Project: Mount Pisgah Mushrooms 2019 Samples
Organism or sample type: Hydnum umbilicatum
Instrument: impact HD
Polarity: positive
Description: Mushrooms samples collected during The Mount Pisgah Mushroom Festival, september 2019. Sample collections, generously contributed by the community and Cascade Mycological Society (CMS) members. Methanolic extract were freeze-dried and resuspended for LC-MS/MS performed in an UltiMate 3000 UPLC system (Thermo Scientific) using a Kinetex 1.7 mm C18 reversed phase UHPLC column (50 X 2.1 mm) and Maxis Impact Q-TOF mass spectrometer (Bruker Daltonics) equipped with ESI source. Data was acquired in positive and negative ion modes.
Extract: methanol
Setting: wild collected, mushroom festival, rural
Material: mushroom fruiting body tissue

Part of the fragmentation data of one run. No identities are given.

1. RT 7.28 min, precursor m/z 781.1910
TALL, over 20%	781.191
SHORT, up to 5%	184.056, 207.984, 285.808, 299.048, 300.057, 356.067, 359.028, 777.567, 778.559

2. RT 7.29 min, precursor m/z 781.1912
TALL, over 20%	781.192
SHORT, up to 5%	184.053, 184.869, 284.802, 355.057, 356.068, 357.061, 373.089, 599.504, 777.560

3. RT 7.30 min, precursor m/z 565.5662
TALL, over 20%	282.267, 283.270, 299.293, 310.300, 311.304, 327.326
MEDIUM, 5 to 20%	281.283, 300.296, 309.316, 565.567

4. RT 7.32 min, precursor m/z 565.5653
TALL, over 20%	282.267, 283.270, 299.294, 309.315, 310.301, 311.303, 327.328
MEDIUM, 5 to 20%	281.283, 328.331, 565.567

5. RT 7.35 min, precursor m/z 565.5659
TALL, over 20%	282.268, 283.271, 299.295, 309.316, 310.301, 311.303, 327.327
MEDIUM, 5 to 20%	281.283, 328.329, 565.567

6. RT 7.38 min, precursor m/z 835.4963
TALL, over 20%	563.315, 565.329, 835.494
MEDIUM, 5 to 20%	293.138, 295.152, 311.150, 564.313, 566.331, 567.341
SHORT, up to 5%	581.322

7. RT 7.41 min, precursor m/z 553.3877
TALL, over 20%	313.171, 314.174, 550.628, 551.354, 551.633, 553.385
MEDIUM, 5 to 20%	176.051, 235.086, 276.253, 309.158

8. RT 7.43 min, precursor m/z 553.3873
TALL, over 20%	313.170, 550.626, 551.352, 551.629, 553.389
MEDIUM, 5 to 20%	86.069, 264.189, 276.253, 314.174, 550.392

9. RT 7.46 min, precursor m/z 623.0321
TALL, over 20%	477.988, 540.003, 558.014, 623.031
MEDIUM, 5 to 20%	331.942, 393.964, 413.969, 415.968, 455.980, 475.992

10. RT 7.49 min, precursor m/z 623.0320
TALL, over 20%	477.985, 540.005, 558.014, 623.032
MEDIUM, 5 to 20%	331.945, 393.963, 413.974, 415.967, 455.984, 475.991

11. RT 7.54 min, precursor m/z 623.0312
TALL, over 20%	393.965, 415.969, 475.992, 477.986, 540.004, 558.013, 623.030
MEDIUM, 5 to 20%	331.943, 413.971, 455.984

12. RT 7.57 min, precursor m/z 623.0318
TALL, over 20%	477.986, 540.005, 558.016, 623.031
MEDIUM, 5 to 20%	351.953, 393.963, 413.971, 415.965, 455.985, 475.989

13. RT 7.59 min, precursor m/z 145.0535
TALL, over 20%	128.026, 129.023, 145.054
MEDIUM, 5 to 20%	62.898, 74.993, 77.008, 98.069, 101.013, 121.940, 131.940

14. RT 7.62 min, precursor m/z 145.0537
TALL, over 20%	128.025, 145.054
MEDIUM, 5 to 20%	62.897, 121.942, 129.024
SHORT, up to 5%	86.066, 91.028, 130.021

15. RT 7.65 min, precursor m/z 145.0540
TALL, over 20%	128.026, 145.054
MEDIUM, 5 to 20%	62.897, 64.898, 121.942, 129.022, 130.023, 131.937
SHORT, up to 5%	74.991, 101.005

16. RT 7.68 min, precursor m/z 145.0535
TALL, over 20%	128.026, 129.024, 145.053
MEDIUM, 5 to 20%	62.900, 101.012, 121.941
SHORT, up to 5%	86.068, 105.015

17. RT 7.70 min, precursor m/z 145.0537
TALL, over 20%	128.025, 145.054
MEDIUM, 5 to 20%	62.897, 77.009, 121.942, 129.025
SHORT, up to 5%	64.896, 101.013, 130.022, 131.944

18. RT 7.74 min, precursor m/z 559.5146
TALL, over 20%	559.516
MEDIUM, 5 to 20%	80.918, 86.067, 175.037, 176.048, 557.430, 557.489
SHORT, up to 5%	184.962, 197.070, 499.257

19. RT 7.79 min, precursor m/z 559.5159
TALL, over 20%	559.516
MEDIUM, 5 to 20%	184.961, 557.433, 557.488
SHORT, up to 5%	86.068, 176.049

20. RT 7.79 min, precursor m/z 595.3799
TALL, over 20%	595.383
MEDIUM, 5 to 20%	109.074, 122.073, 133.996, 184.962, 279.108, 282.166, 285.117, 310.297, 593.337

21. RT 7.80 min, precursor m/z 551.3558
TALL, over 20%	551.354
MEDIUM, 5 to 20%	176.046, 313.167, 465.246, 549.344
SHORT, up to 5%	105.044, 175.040, 270.241, 281.164, 298.344

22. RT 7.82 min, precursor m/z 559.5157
TALL, over 20%	559.516
MEDIUM, 5 to 20%	176.046, 557.435, 557.480
SHORT, up to 5%	162.028, 267.105

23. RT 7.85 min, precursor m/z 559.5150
TALL, over 20%	559.516
MEDIUM, 5 to 20%	86.067, 162.030, 176.046, 184.960, 335.204, 557.432
SHORT, up to 5%	175.039, 284.808, 411.233

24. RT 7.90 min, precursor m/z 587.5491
TALL, over 20%	587.551
MEDIUM, 5 to 20%	184.958, 585.477
SHORT, up to 5%	80.917, 176.047, 184.868, 191.009, 558.005, 585.358, 585.522

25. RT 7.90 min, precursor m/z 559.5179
TALL, over 20%	559.514
MEDIUM, 5 to 20%	86.066, 162.028, 184.870, 184.963, 557.435, 557.474
SHORT, up to 5%	203.036, 290.033, 353.164

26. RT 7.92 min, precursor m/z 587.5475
TALL, over 20%	587.548
MEDIUM, 5 to 20%	184.962
SHORT, up to 5%	80.919, 107.939, 133.998, 176.044, 524.301, 558.020, 585.396, 585.459

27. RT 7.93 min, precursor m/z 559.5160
TALL, over 20%	559.515
MEDIUM, 5 to 20%	184.962, 557.435
SHORT, up to 5%	86.068, 133.997, 175.013, 179.009, 181.047, 311.148, 557.480

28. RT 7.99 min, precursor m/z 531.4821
TALL, over 20%	531.480
MEDIUM, 5 to 20%	162.025, 176.045, 184.869, 184.961, 365.102, 529.405
SHORT, up to 5%	185.966, 206.879, 291.793

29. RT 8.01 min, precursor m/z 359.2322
TALL, over 20%	359.231
MEDIUM, 5 to 20%	86.070, 162.029, 184.960
SHORT, up to 5%	175.036

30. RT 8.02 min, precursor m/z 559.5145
TALL, over 20%	557.436, 559.514
MEDIUM, 5 to 20%	86.067, 176.048, 184.871, 184.963, 204.043, 346.961, 557.363
SHORT, up to 5%	333.135

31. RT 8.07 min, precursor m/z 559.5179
TALL, over 20%	559.515
MEDIUM, 5 to 20%	86.069, 191.007, 557.435
SHORT, up to 5%	162.030, 175.042, 176.008, 176.046, 184.962

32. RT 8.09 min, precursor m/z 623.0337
TALL, over 20%	475.988, 477.987, 540.002, 558.017, 623.032
MEDIUM, 5 to 20%	351.954, 393.963, 413.971, 455.982, 541.005

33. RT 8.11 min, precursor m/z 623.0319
TALL, over 20%	475.989, 477.984, 540.003, 558.016, 623.030
MEDIUM, 5 to 20%	393.965, 413.971, 415.966, 455.982, 541.007

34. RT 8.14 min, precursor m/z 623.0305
TALL, over 20%	477.988, 540.002, 558.012, 623.033
MEDIUM, 5 to 20%	289.930, 393.963, 413.971, 415.966, 455.979, 475.989

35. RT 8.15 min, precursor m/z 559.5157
TALL, over 20%	559.514
MEDIUM, 5 to 20%	86.068, 176.049, 184.871, 184.961, 237.103, 557.440, 557.490
SHORT, up to 5%	133.993, 197.061

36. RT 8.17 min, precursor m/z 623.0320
TALL, over 20%	477.987, 540.003, 623.033
MEDIUM, 5 to 20%	331.944, 393.966, 413.972, 455.983, 475.994, 541.013, 558.012

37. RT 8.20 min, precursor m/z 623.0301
TALL, over 20%	477.986, 540.003, 558.016, 623.032
MEDIUM, 5 to 20%	331.947, 393.965, 413.976, 415.966, 455.987, 475.986

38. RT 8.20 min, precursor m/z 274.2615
TALL, over 20%	274.261
MEDIUM, 5 to 20%	80.920, 88.048, 105.045, 184.958, 205.085, 254.237, 255.237, 256.248

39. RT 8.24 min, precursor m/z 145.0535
TALL, over 20%	128.026, 129.026, 145.052
MEDIUM, 5 to 20%	62.898, 64.895, 86.031, 103.928, 121.942, 131.938, 133.940

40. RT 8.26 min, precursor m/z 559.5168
TALL, over 20%	559.516
MEDIUM, 5 to 20%	123.016, 184.961, 202.028, 557.436
SHORT, up to 5%	132.967, 176.046, 200.958, 226.933, 242.926

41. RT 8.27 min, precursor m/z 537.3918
TALL, over 20%	282.269, 537.393
MEDIUM, 5 to 20%	80.919, 162.029, 184.962
SHORT, up to 5%	133.996, 176.045, 192.993, 311.292, 381.797

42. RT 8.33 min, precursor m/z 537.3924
TALL, over 20%	537.393
SHORT, up to 5%	133.998, 162.030, 176.046, 184.962, 281.281, 282.265, 283.266, 307.103, 365.176

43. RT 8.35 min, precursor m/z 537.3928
TALL, over 20%	537.392
MEDIUM, 5 to 20%	184.961, 282.270
SHORT, up to 5%	80.917, 162.030, 176.048, 206.026, 283.266, 336.787, 369.196

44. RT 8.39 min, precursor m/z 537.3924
TALL, over 20%	176.047, 184.962, 282.267, 537.392
MEDIUM, 5 to 20%	133.995, 280.251, 283.271, 299.294, 535.281, 535.326

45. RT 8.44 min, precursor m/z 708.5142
TALL, over 20%	495.262, 551.328, 552.328, 607.393, 608.393, 663.456, 664.460
MEDIUM, 5 to 20%	439.197, 496.263, 665.463

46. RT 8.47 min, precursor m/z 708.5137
TALL, over 20%	495.265, 496.267, 551.326, 552.332, 607.392, 608.395, 663.455, 664.458
MEDIUM, 5 to 20%	439.200, 665.461

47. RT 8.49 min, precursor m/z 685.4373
TALL, over 20%	685.437
SHORT, up to 5%	683.439

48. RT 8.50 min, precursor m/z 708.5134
TALL, over 20%	495.263, 496.266, 551.327, 552.331, 607.391, 608.392, 663.455, 664.459
MEDIUM, 5 to 20%	439.200, 609.396

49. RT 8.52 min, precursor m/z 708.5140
TALL, over 20%	495.264, 496.268, 551.328, 552.330, 607.390, 608.394, 663.455, 664.460
MEDIUM, 5 to 20%	439.203, 665.464

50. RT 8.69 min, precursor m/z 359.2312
TALL, over 20%	359.231
MEDIUM, 5 to 20%	176.047, 184.961, 357.201
SHORT, up to 5%	119.064, 133.996, 158.941, 179.010, 222.961

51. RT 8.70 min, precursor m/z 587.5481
TALL, over 20%	587.544
MEDIUM, 5 to 20%	133.996, 184.961, 459.317
SHORT, up to 5%	175.015, 176.043, 179.009, 224.951, 225.994, 295.999

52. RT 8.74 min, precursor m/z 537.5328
TALL, over 20%	281.282, 282.267, 283.269
MEDIUM, 5 to 20%	299.295, 300.297
SHORT, up to 5%	184.961

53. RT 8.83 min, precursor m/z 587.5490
TALL, over 20%	587.549
MEDIUM, 5 to 20%	133.994, 176.045, 184.961, 283.272, 459.318, 585.533
SHORT, up to 5%	162.031, 269.124, 295.990

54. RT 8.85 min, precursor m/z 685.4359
TALL, over 20%	683.437, 685.437
MEDIUM, 5 to 20%	176.047, 184.961
SHORT, up to 5%	198.977, 437.199, 559.514, 615.500

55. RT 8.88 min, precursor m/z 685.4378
TALL, over 20%	683.434, 685.440
MEDIUM, 5 to 20%	176.046, 184.960
SHORT, up to 5%	192.990, 210.031, 226.935, 298.012, 346.959, 683.351

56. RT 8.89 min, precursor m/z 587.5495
TALL, over 20%	587.549
MEDIUM, 5 to 20%	133.994, 176.045, 184.960, 585.527
SHORT, up to 5%	162.028, 177.051, 252.955, 295.993, 585.475

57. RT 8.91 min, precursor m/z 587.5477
TALL, over 20%	587.548
MEDIUM, 5 to 20%	133.997, 176.047, 184.961, 585.537
SHORT, up to 5%	122.073, 160.011, 200.950, 216.906, 459.327

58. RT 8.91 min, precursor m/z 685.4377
TALL, over 20%	683.434, 685.441
MEDIUM, 5 to 20%	162.031, 176.047, 184.960, 346.968, 683.623
SHORT, up to 5%	176.011, 252.956, 286.033

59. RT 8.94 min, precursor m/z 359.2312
TALL, over 20%	359.232
MEDIUM, 5 to 20%	90.950, 163.032, 176.045, 184.960, 357.186

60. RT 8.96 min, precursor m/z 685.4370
TALL, over 20%	683.436, 685.437
MEDIUM, 5 to 20%	158.946, 162.029, 176.045, 184.961, 683.629
SHORT, up to 5%	242.922, 309.152, 312.029

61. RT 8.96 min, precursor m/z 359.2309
TALL, over 20%	359.230
MEDIUM, 5 to 20%	90.949, 105.044, 156.967, 176.044, 184.962, 357.191
SHORT, up to 5%	179.005, 207.054, 226.936

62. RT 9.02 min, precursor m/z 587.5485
TALL, over 20%	587.548
MEDIUM, 5 to 20%	133.994, 162.030, 176.048, 216.908
SHORT, up to 5%	184.958, 204.047, 252.950, 585.449, 585.518

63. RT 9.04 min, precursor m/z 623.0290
TALL, over 20%	455.983, 477.984, 540.003, 558.018, 623.032
MEDIUM, 5 to 20%	176.048, 413.970, 457.977, 475.992, 541.009

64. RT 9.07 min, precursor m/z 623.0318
TALL, over 20%	393.960, 455.982, 477.986, 540.004, 558.018, 623.032
MEDIUM, 5 to 20%	413.972, 415.969, 475.991, 541.004

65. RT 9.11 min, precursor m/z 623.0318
TALL, over 20%	393.964, 475.990, 477.983, 540.003, 558.016, 623.031
MEDIUM, 5 to 20%	331.942, 413.970, 415.967, 455.983

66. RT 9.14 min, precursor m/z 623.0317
TALL, over 20%	477.986, 540.005, 558.015, 623.033
MEDIUM, 5 to 20%	351.950, 393.966, 415.970, 455.980, 475.992, 541.008

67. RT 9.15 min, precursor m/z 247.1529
TALL, over 20%	124.063
MEDIUM, 5 to 20%	107.034, 148.067, 165.093, 206.123

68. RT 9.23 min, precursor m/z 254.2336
TALL, over 20%	212.221, 254.233
MEDIUM, 5 to 20%	98.077, 124.017, 137.110, 184.962, 210.201, 213.098, 213.224
SHORT, up to 5%	184.864

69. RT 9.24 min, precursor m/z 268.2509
TALL, over 20%	186.202, 226.238
MEDIUM, 5 to 20%	83.056, 133.997, 142.137, 209.065, 225.230, 227.244, 230.124, 268.250

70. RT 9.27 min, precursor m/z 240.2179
TALL, over 20%	198.202, 199.208
MEDIUM, 5 to 20%	81.041, 83.057, 84.054, 111.091, 125.073, 128.121, 240.216
SHORT, up to 5%	137.108

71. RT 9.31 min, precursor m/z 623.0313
TALL, over 20%	477.984, 540.004, 558.015, 623.032
MEDIUM, 5 to 20%	393.966, 413.969, 415.966, 455.984, 475.990, 541.010

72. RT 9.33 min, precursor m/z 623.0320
TALL, over 20%	475.990, 477.986, 540.003, 558.015, 623.032
MEDIUM, 5 to 20%	393.964, 413.969, 415.966, 455.983, 541.004

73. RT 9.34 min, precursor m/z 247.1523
TALL, over 20%	124.062, 148.065
MEDIUM, 5 to 20%	107.034, 125.065, 149.066, 165.093
SHORT, up to 5%	135.947, 145.944, 189.095

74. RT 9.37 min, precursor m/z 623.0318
TALL, over 20%	477.987, 540.004, 558.015, 623.032
MEDIUM, 5 to 20%	393.964, 413.971, 415.965, 455.982, 475.989, 541.007

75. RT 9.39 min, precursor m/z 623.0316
TALL, over 20%	477.986, 540.005, 558.015, 623.033
MEDIUM, 5 to 20%	393.963, 413.969, 415.969, 455.982, 475.991, 541.008

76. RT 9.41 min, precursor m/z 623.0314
TALL, over 20%	477.984, 540.004, 558.016, 623.031
MEDIUM, 5 to 20%	393.963, 413.971, 415.966, 455.983, 475.990, 541.006

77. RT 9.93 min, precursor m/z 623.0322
TALL, over 20%	475.991, 477.986, 540.004, 558.016, 623.032
MEDIUM, 5 to 20%	331.945, 393.965, 413.970, 415.968, 455.983

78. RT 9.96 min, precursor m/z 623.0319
TALL, over 20%	393.963, 477.985, 540.004, 558.016, 623.032
MEDIUM, 5 to 20%	331.943, 413.971, 415.967, 455.983, 475.990

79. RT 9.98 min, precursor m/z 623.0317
TALL, over 20%	393.964, 475.990, 477.985, 540.003, 558.015, 623.031
MEDIUM, 5 to 20%	331.944, 413.970, 415.967, 455.983

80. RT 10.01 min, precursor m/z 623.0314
TALL, over 20%	477.986, 540.004, 558.016, 623.032
MEDIUM, 5 to 20%	393.965, 413.971, 415.966, 455.982, 475.989, 541.006
